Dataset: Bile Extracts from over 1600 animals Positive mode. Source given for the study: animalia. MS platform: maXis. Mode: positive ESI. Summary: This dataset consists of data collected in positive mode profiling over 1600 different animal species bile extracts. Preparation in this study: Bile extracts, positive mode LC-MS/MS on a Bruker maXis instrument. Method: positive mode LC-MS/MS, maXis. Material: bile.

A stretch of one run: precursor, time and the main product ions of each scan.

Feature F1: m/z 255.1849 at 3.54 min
strong: 255.1846 | medium: 105.0722; 151.1241; 253.1686 | weak: 163.1242; 164.1334; 152.1274; 211.1227; 106.0612; 103.0564; 106.0774; 163.0903; 149.1035; 167.0789

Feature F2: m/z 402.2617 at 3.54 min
strong: 384.2517; 385.2565 | medium: 276.1125; 400.1641; 266.1304; 384.1545; 130.0433; 147.0897; 130.0687; 183.1057; 268.0865 | weak: 272.1075; 323.1530; 235.1220

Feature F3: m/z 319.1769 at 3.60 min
strong: 199.1237; 319.1787 | medium: 121.0676; 146.0598; 197.0770; 200.1239; 317.1621; 197.0977; 130.0976 | weak: 185.1036; 149.1114; 137.0388; 303.1479; 215.0777

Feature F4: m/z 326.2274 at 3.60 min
strong: 310.0965; 282.1035 | medium: 311.0972; 307.1263; 105.0721; 283.1861; 281.1715; 233.0224; 251.0305; 208.0784; 324.1216; 132.0919; 251.0503; 324.1592

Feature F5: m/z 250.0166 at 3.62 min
strong: 121.0302 | medium: 248.1769; 149.0660; 111.0484 | weak: 122.0318; 149.1093; 111.9905; 172.1153; 109.1037; 220.1498; 171.1428; 231.1161; 131.0752

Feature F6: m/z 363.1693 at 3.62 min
strong: 363.1683 | medium: 215.1224; 214.1114; 216.1184 | weak: 227.1201; 361.2125; 121.0730; 107.0517; 317.0881; 228.1252; 361.1315; 185.1187; 233.1259; 172.0797

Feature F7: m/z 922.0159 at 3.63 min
strong: 922.0237 | medium: 584.1727; 293.9727; 789.9645 | weak: 249.9942; 817.6514; 484.1155; 547.1920; 535.4095; 431.1538; 438.2741; 471.2727; 698.6608; 486.1805

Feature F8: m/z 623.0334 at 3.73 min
strong: 540.0079; 623.0342; 477.9904; 558.0202 | medium: 475.9933; 393.9712; 455.9884; 415.9718; 413.9767; 541.0084; 331.9543; 351.9595; 289.9429 | weak: 290.9297

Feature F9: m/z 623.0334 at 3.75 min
strong: 540.0065; 623.0331; 477.9897; 558.0198 | medium: 393.9696; 475.9941; 455.9859; 415.9724; 413.9755; 331.9550; 541.0090; 351.9591 | weak: 289.9439; 353.9552

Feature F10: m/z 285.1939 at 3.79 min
strong: 285.1960; 215.1198 | medium: 251.2131; 199.1827; 268.2400 | weak: 209.1683; 166.1604; 252.2097; 208.1888; 216.1280; 141.1048; 105.0755; 214.0915; 170.0991

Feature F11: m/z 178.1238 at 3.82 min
strong: 162.0916; 178.1245; 163.1009; 148.0790 | medium: 160.1168 | weak: 133.0765; 133.0997; 144.0861; 132.0772; 145.0871; 104.0547; 130.0723; 159.0922; 164.1104

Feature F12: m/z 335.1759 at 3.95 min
strong: 235.0769; 105.0367; 236.1107 | medium: 179.0874; 207.0808; 236.0749; 333.1915; 234.0906; 193.0926; 284.1515; 158.0610; 333.1483; 245.1051; 303.1537

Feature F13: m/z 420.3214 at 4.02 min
strong: 124.0908; 420.3157 | medium: 391.2929; 137.0490; 418.2535; 210.0940; 255.1015; 257.1873; 152.1067; 401.2784; 95.0620; 241.0587; 145.1033; 127.0553

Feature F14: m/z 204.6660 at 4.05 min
strong: 95.0645; 112.0894 | medium: 192.1468; 96.0665; 145.0716; 144.0437; 107.0887 | weak: 191.1575; 109.1009; 112.0602; 121.0888; 122.0887; 151.1155; 147.0950

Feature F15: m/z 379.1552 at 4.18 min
strong: 379.1541 | medium: 105.0701; 234.1080 | weak: 276.1519; 121.1018; 349.2468; 224.1207; 147.1206; 130.0691; 288.1178; 276.0916; 319.2465; 304.2086; 377.2196

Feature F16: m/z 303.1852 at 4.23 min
strong: 303.1823 | medium: 105.0720; 199.1300; 301.2288; 228.1035; 199.1093; 211.1289; 201.1188; 212.1273; 245.1128; 214.0753; 190.1185 | weak: 216.1062; 200.0658

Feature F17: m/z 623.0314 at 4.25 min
strong: 540.0046; 623.0330; 477.9916; 558.0162 | medium: 393.9711; 455.9865; 475.9937; 413.9746; 415.9734; 331.9537; 541.0092; 457.9829 | weak: 351.9606; 353.9545

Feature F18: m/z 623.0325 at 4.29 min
strong: 540.0057; 623.0317; 477.9890; 558.0181 | medium: 393.9709; 475.9939; 455.9868; 415.9720; 413.9765; 541.0117; 331.9543; 351.9604 | weak: 289.9434; 457.9852

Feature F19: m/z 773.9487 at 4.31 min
strong: 462.2651; 480.2753 | medium: 463.2693; 498.2875; 337.2531; 481.2788; 464.2686; 516.2986; 499.2930 | weak: 338.2525; 482.2799; 319.2411

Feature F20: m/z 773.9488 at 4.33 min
strong: 462.2652; 480.2758 | medium: 463.2692; 498.2885; 337.2507; 481.2733; 516.2936; 464.2693 | weak: 499.2879; 338.2542; 482.2752; 500.2928

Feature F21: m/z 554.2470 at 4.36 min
strong: 554.2434 | medium: 536.2319 | weak: 395.2581; 484.2477; 502.2541; 148.0031; 537.2430; 520.2678; 500.2180; 538.2762; 551.6248; 337.2588; 537.1927; 518.2204

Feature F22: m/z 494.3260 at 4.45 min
strong: 494.3225 | weak: 184.0686; 126.0298; 105.0717; 492.3369; 319.2362; 137.0492; 163.1169; 187.1092; 212.1076; 201.1664; 483.2554; 175.1534; 234.1210

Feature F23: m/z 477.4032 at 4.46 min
strong: 459.3907; 441.3794; 477.3994 | medium: 460.3946; 442.3855 | weak: 177.1343; 279.2444; 339.2711; 103.1236; 461.3958; 175.1459; 201.1635; 215.1782; 424.3526

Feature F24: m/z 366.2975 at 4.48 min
strong: 366.2979 | medium: 364.2607; 123.0813; 147.1171; 203.1476; 191.1441; 109.1029; 120.0852; 202.1363 | weak: 233.1488; 133.1028; 363.2010; 207.1007; 175.1023

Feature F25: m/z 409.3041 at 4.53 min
strong: 362.1273; 409.3042; 113.0742; 363.1277 | medium: 243.0904; 278.1324; 95.0660; 113.0512; 364.1392; 407.2285; 200.0821; 253.2282; 130.0668; 377.2834

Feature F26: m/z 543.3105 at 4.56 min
strong: 339.2689; 169.0301; 507.2833; 321.2578; 201.1620 | medium: 490.2611; 322.2665; 508.3003; 147.1164; 124.0079; 175.1503; 189.1628; 185.1318; 215.1787

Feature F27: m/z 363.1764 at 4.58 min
strong: 346.2697 | medium: 347.2713; 363.1799; 292.2251; 172.1121; 330.2041; 220.1153; 143.0684; 187.1141; 276.1835; 236.2049 | weak: 346.1818; 294.2235; 201.0459

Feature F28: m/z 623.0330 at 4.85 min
strong: 540.0047; 623.0325; 558.0132; 477.9890 | medium: 393.9718; 475.9930; 455.9873; 415.9695; 413.9780; 331.9519; 541.0091; 351.9632; 289.9424; 457.9834

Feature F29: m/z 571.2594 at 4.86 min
strong: 475.3368; 571.2559 | medium: 476.3357; 457.3356; 553.2531 | weak: 472.3547; 553.2051; 535.2485; 554.2588; 439.3111; 458.3310; 555.2523; 375.2254; 255.2090

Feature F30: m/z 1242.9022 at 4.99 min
strong: 426.3199; 373.2710; 817.5817 | medium: 431.2734; 427.3219; 355.2627; 818.5892; 374.2789; 356.2671; 839.5592; 391.2904 | weak: 799.5695; 834.6075; 819.6066

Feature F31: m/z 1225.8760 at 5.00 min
strong: 373.2713; 355.2589 | medium: 374.2714; 817.5757; 817.5293; 356.2564; 431.2715; 818.5953 | weak: 799.5774; 391.2782; 781.5636

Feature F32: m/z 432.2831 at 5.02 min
strong: 137.0474; 136.0646 | medium: 138.0529 | weak: 136.0428; 139.0466; 121.0679; 138.0730; 279.2400; 430.2963; 130.0670; 177.1217; 119.0879; 157.1062; 197.1017

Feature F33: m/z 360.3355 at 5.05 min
strong: 360.3337 | medium: 331.3112; 105.0742; 343.3149; 95.0642; 129.0713; 143.0900; 155.0878; 147.0812; 332.3159; 163.1107; 121.0765; 344.2997; 117.0751

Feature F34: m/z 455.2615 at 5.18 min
strong: 455.2568 | medium: 159.0290; 424.3159; 311.2597 | weak: 184.0749; 373.3185; 265.1105; 413.2687; 167.0829; 214.1590; 133.0996; 296.2401; 158.1217; 425.3045

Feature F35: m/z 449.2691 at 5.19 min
strong: 153.0427 | medium: 150.0812; 154.0432; 105.0716; 183.1396 | weak: 184.0773; 153.1038

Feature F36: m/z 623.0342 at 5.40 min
strong: 623.0336; 540.0049; 477.9887 | medium: 558.0177; 475.9905; 455.9862; 393.9691; 413.9783; 415.9740; 541.0075; 331.9485 | weak: 289.9387; 457.9872; 351.9624

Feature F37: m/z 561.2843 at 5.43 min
strong: 561.2772; 142.9416 | medium: 528.3154; 148.0017; 144.9373; 559.2545; 559.2808; 559.3627; 558.3878; 528.2682; 213.1357; 559.4008 | weak: 559.3232; 215.1755

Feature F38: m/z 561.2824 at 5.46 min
strong: 561.2844; 142.9387 | medium: 184.0711; 528.2739; 148.0067; 559.2639; 528.3162; 559.2319; 141.0244; 559.3903 | weak: 144.9321; 558.4050; 335.2359; 365.2303

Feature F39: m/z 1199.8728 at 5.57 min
strong: 415.2800 | medium: 416.2834; 433.2913 | weak: 434.2940; 807.5765; 357.2783; 417.2867

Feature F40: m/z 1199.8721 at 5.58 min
strong: 415.2802 | medium: 416.2831; 433.2913 | weak: 434.2942; 807.5751; 357.2777; 417.2875

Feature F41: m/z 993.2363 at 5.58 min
strong: 357.2770; 415.2805 | medium: 358.2822; 416.2837; 433.2914; 375.2851; 807.5718 | weak: 434.2948; 376.2880

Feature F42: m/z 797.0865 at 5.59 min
strong: 357.2781; 415.2808 | medium: 358.2810; 433.2914; 416.2814 | weak: 359.2836; 375.2854; 355.2653; 434.2949; 339.2680; 373.2750

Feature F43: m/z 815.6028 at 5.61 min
strong: 369.2772 | medium: 387.2874; 370.2806; 388.2917; 337.2510; 357.2766 | weak: 319.2410; 227.1454

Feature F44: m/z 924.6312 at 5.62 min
strong: 532.3353; 473.2619 | medium: 533.3396; 104.1105; 474.2629 | weak: 534.3364; 922.0181

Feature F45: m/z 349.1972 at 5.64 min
strong: 349.1947 | medium: 112.0858; 95.0648 | weak: 347.1991; 317.1772; 105.0747; 118.0656; 149.0978; 265.1810; 124.1150; 103.0528; 105.0591; 160.1015; 242.1625

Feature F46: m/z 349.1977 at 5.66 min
strong: 349.1982; 95.0644 | medium: 112.0915; 347.1960; 327.1946; 135.0928; 105.0729; 309.1691; 212.2450; 331.3226; 183.1080; 336.3274; 108.0722; 225.1346

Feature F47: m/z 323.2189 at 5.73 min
strong: 323.2176; 105.0373 | medium: 248.1048; 321.2946; 141.0739; 157.0996 | weak: 175.1016; 249.1059; 206.1543; 115.0528; 179.0748; 121.1053; 248.0658; 161.1317

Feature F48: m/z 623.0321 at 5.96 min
strong: 540.0058; 623.0313; 477.9892; 558.0170 | medium: 393.9708; 475.9925; 455.9871; 415.9691; 541.0076; 331.9566; 413.9760; 289.9431; 351.9601 | weak: 287.9472

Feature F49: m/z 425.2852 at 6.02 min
strong: 425.2841 | medium: 184.0759; 121.0651; 360.2573; 160.0787 | weak: 335.1595; 208.1049; 423.3577; 212.1252; 184.1048; 104.1134; 121.1047; 190.1141; 158.0958

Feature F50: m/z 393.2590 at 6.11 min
strong: 393.2548 | medium: 391.3668; 149.0257; 391.3051; 95.0894; 143.0877; 390.3766; 310.2003; 360.2823; 108.0828; 138.0672; 105.0578; 137.0778 | weak: 213.1078

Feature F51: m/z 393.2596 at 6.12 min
strong: 393.2559 | medium: 391.3736; 391.3282; 184.0755; 149.0247; 391.1953; 105.0410; 173.1150; 360.3054; 391.2665; 245.1556 | weak: 166.0806; 121.0292; 95.0780

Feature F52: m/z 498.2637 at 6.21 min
strong: 184.0731; 434.2637; 122.0993; 498.2585; 204.1408; 460.3557; 104.1094; 201.1665; 188.0390; 177.1316; 105.0712; 496.4289; 496.3745; 435.2591

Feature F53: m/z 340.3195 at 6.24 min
strong: 116.0729; 340.3175 | medium: 105.0380; 163.0789; 337.2020; 98.0744; 145.1036; 283.1952 | weak: 322.3318; 175.1435; 338.3379; 320.2021; 338.3586; 107.0919

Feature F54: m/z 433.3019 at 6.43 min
strong: 433.3032; 366.2942 | medium: 169.0603; 367.3080; 151.0508; 152.0326; 149.0280; 166.0542; 321.2981; 167.0581 | weak: 368.3131; 121.0309; 416.2708; 320.2939

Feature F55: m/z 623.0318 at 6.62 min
strong: 540.0045; 623.0324; 477.9903; 558.0186 | medium: 393.9686; 455.9894; 475.9939; 331.9507; 415.9719; 413.9754; 541.0082; 289.9435; 351.9609; 290.9287

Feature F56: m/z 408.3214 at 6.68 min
strong: 144.0785; 406.3436; 127.0523 | medium: 99.0604; 126.0711; 101.0739; 406.2840; 135.1188; 97.0962; 184.0799; 95.0898; 315.1594; 138.1020; 149.1368

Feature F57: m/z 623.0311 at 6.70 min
strong: 623.0322; 540.0042; 477.9868 | medium: 558.0157; 475.9922; 393.9715; 321.2387; 415.9692; 455.9850; 413.9749; 331.9539; 351.9580; 322.2397 | weak: 541.0087

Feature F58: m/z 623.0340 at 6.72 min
strong: 623.0311; 540.0056; 558.0164; 477.9868 | medium: 393.9702; 475.9936; 455.9859; 321.2366; 413.9737; 541.0128; 331.9521; 415.9742; 323.2546; 351.9574

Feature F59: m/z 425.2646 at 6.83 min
strong: 425.2619 | medium: 120.0849 | weak: 105.0719; 423.3640; 184.0745; 166.0835; 365.2005; 135.0778; 121.0688; 144.0670; 382.3085; 121.0324; 148.0738; 422.2627

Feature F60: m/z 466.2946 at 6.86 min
strong: 402.2956; 466.2949 | medium: 403.2977; 166.0501; 290.1736; 185.0289; 276.1518; 180.0682; 222.1134; 407.2599; 110.0274; 463.4133 | weak: 184.0708; 153.0464

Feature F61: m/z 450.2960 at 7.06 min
strong: 450.2935 | medium: 120.0855; 351.2245; 448.2953; 448.2689; 166.0855; 121.0678; 131.0893; 448.3416 | weak: 447.2628; 447.3714; 145.0985; 140.0714; 184.0769

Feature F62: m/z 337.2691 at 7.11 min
strong: 337.2695 | weak: 294.3056; 109.1001; 135.1202; 335.2570; 121.0707; 332.2059; 137.0879; 175.0517; 106.8589; 192.1367; 259.1074; 303.2318; 324.2213

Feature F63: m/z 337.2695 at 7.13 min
strong: 337.2715 | medium: 135.1221; 121.1050 | weak: 222.1567; 107.0892; 95.0883; 137.0865; 127.0666; 135.0863; 335.2125; 267.2134; 137.1346; 303.2601; 335.3471

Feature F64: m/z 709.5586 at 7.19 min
strong: 379.2794; 353.2641 | medium: 380.2842; 354.2678 | weak: 381.2870

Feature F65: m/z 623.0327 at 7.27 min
strong: 540.0062; 623.0331; 477.9900 | medium: 558.0156; 393.9688; 455.9869; 475.9931; 331.9583; 541.0067; 413.9763; 415.9688; 351.9615 | weak: 457.9837; 353.9531

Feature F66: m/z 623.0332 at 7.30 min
strong: 540.0062; 623.0334; 477.9894 | medium: 558.0151; 475.9926; 393.9707; 455.9844; 541.0079; 413.9754; 415.9744; 331.9533 | weak: 351.9603; 289.9463; 457.9843

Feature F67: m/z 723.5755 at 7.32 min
strong: 379.2799; 367.2793; 369.2955 | medium: 380.2859; 368.2881 | weak: 369.2309; 395.3011; 381.2906; 721.5022; 364.2848

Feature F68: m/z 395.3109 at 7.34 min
strong: 395.3089 | medium: 393.1667 | weak: 119.0886; 325.1996; 393.2879; 144.0745; 161.1349; 357.2052; 145.1041; 184.0621; 258.1762; 119.0755; 189.1059; 291.0453

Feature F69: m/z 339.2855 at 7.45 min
strong: 339.2868 | medium: 331.2141; 337.2706 | weak: 95.0859; 332.2223; 250.2005; 147.1142; 109.0960; 152.1024; 313.2062; 159.1275; 114.0747; 171.0986; 121.1048

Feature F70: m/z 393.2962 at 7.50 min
strong: 391.3116; 149.0242; 321.2930; 347.1894; 174.9954; 154.0726; 184.0790; 181.0401; 266.1897; 329.1680 | medium: 135.0032; 177.0087; 166.0848; 327.1571

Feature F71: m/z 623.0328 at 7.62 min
strong: 540.0057; 623.0331; 477.9903 | medium: 558.0162; 475.9927; 393.9699; 455.9866; 413.9759; 541.0063; 331.9508; 415.9719; 351.9562; 289.9413 | weak: 589.5319

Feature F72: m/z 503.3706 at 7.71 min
strong: 503.3698 | medium: 485.3676; 472.4272; 501.3660 | weak: 486.3613; 501.2985; 170.1000; 219.0695; 501.3386; 460.3589; 487.3340; 467.3341; 487.3751; 137.0495

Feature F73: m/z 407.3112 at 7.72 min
strong: 407.3116 | medium: 405.3348; 146.1053 | weak: 405.2308; 105.0733; 169.0938; 127.0455; 360.3148; 121.0686; 200.1547; 387.3385; 405.2747; 215.1373; 195.1034

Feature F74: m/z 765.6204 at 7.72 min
strong: 407.3109; 381.2960 | medium: 408.3151 | weak: 382.2985; 379.2795; 409.3201

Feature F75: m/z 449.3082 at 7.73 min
strong: 121.0691 | medium: 447.3083; 103.0576; 201.1679; 140.0696; 122.0679 | weak: 186.1087; 151.0794; 135.0841; 243.1548; 249.2023; 215.1799; 435.4025; 131.0509

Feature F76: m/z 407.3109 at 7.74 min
strong: 407.3135 | medium: 405.2874; 182.0778; 184.0747; 404.2801; 121.0636; 105.0755; 122.0706; 143.0884 | weak: 405.3511; 294.2155; 405.1648; 111.1196; 126.1300

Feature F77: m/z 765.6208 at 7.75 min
strong: 407.3099; 381.2945 | medium: 408.3145; 403.2789; 382.2978 | weak: 409.3205; 409.2751; 379.2735

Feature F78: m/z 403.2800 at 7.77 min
strong: 403.2798 | medium: 121.0677 | weak: 122.0732; 182.0814; 384.3656; 138.0945; 385.2660; 401.3253; 161.1320; 103.0615; 388.3074; 175.0634; 245.0907; 310.3048

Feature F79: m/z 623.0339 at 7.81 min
strong: 623.0341; 540.0062; 477.9894; 558.0206 | medium: 475.9944; 393.9688; 415.9682; 413.9805; 455.9912; 331.9520; 310.3053; 541.0023; 621.4898; 621.5245

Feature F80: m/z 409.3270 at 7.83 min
strong: 95.0555; 105.0740; 175.1500; 145.1031; 116.0673; 118.0954; 183.1198; 215.1758; 119.0857; 157.1038; 407.3128; 107.0893; 121.1062; 407.2806

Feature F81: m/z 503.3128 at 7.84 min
strong: 503.3095 | weak: 501.3570; 237.1079; 233.0814; 241.1169; 501.4237; 211.1339; 500.4277; 137.0694; 111.0854; 176.0802; 165.1001; 351.2453; 184.0790

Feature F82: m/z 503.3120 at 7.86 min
strong: 503.3107 | weak: 184.0806; 152.1194; 175.0773; 456.2762; 165.0917; 217.0990; 500.3183; 368.1904; 119.0551; 209.1397; 124.0833; 181.0946; 237.1007

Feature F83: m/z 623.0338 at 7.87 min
strong: 623.0334; 540.0067; 477.9894; 558.0126 | medium: 393.9741; 455.9815; 475.9936; 413.9759; 415.9710; 331.9559; 620.5213; 351.9586; 621.4896; 541.0071

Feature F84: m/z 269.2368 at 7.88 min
strong: 105.0736; 145.1030; 121.1052; 119.0885; 199.1497; 157.1031; 171.1174; 107.0886; 143.0896; 95.0895; 147.1190; 133.1028; 159.1166; 185.1339

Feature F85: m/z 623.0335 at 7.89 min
strong: 540.0051; 623.0327; 477.9901; 558.0195 | medium: 393.9712; 415.9697; 455.9872; 475.9931; 413.9764; 541.0064; 331.9547; 289.9465; 269.9356; 621.5258

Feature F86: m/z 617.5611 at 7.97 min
strong: 617.5602; 615.4215 | medium: 329.2428; 533.5013; 291.2404; 375.2948; 615.5287; 330.2448; 540.0111; 614.5632; 292.2268; 462.4380; 614.4840; 516.4789

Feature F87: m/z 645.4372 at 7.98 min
strong: 645.4319; 643.4236 | medium: 643.5730; 486.4269; 615.5809; 642.5663; 627.4218; 642.4341 | weak: 487.4238; 291.2388; 437.2809; 389.1911; 232.2060; 559.5131

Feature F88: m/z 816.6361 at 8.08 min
strong: 184.0746; 816.6376 | medium: 104.1114; 185.0789 | weak: 132.1034

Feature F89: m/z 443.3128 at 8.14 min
strong: 443.3108 | medium: 178.1238; 105.0738; 441.3448; 173.0708; 149.0300; 120.0776; 129.0740; 165.0990 | weak: 111.0743; 163.1423; 162.0877; 206.1538; 200.0739

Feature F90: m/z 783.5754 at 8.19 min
strong: 184.0747; 393.2935; 413.2625 | medium: 394.2995; 414.2652 | weak: 301.1396; 185.0737; 431.3061

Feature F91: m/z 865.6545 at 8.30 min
strong: 457.3271; 431.3114 | medium: 458.3308; 432.3183 | weak: 459.3271
